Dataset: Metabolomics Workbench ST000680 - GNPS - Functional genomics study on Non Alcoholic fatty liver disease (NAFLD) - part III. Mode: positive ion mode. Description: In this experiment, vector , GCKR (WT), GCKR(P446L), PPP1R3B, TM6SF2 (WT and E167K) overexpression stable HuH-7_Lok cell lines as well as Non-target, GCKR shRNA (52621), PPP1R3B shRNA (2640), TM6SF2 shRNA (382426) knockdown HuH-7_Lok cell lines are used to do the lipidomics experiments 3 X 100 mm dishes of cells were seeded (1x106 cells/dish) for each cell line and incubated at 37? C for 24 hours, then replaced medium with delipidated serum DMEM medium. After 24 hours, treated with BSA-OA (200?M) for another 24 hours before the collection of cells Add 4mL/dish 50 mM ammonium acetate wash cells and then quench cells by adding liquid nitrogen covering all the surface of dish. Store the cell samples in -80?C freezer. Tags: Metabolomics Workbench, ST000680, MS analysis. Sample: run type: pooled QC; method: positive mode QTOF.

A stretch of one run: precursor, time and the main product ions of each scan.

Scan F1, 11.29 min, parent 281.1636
[
  122.033|47
  123.032|51
  149.024|566
  150.026|779
  151.028|999
  206.091|85
  207.093|192
  281.166|264
]

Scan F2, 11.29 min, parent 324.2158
[
  149.023|644
  205.087|353
  247.243|90
  263.990|69
  279.153|527
  307.178|75
  324.216|999
]

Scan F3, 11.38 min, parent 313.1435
[
  91.056|714
  105.028|130
  149.023|999
  205.083|329
  212.127|44
  269.025|65
  281.250|40
  295.187|41
  296.185|62
]

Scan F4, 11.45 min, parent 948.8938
[
  369.348|47
  549.490|20
  577.517|72
  591.523|15
  605.546|20
  647.596|20
  649.597|240
  651.606|103
  675.623|106
  948.884|999
]

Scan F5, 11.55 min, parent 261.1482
[
  98.973|341
  99.979|108
  158.996|272
  159.029|204
  160.028|273
  201.061|229
  201.070|153
  220.011|999
  226.190|162
  242.975|672
]

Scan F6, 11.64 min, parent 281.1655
[
  149.023|507
  150.026|798
  151.028|999
  205.087|41
  206.088|70
  207.092|198
  281.165|244
]

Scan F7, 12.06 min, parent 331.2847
[
  91.054|478
  92.061|281
  98.985|522
  149.022|605
  150.025|449
  206.087|340
  248.963|258
  262.982|512
  301.168|254
  314.148|999
]

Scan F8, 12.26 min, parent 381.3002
[
  102.128|999
  103.131|378
]

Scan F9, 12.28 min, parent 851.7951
[
  296.073|93
  551.503|434
  552.509|623
  577.515|623
  578.519|999
  579.525|100
  595.470|91
  800.630|320
  816.659|410
  834.675|179
]
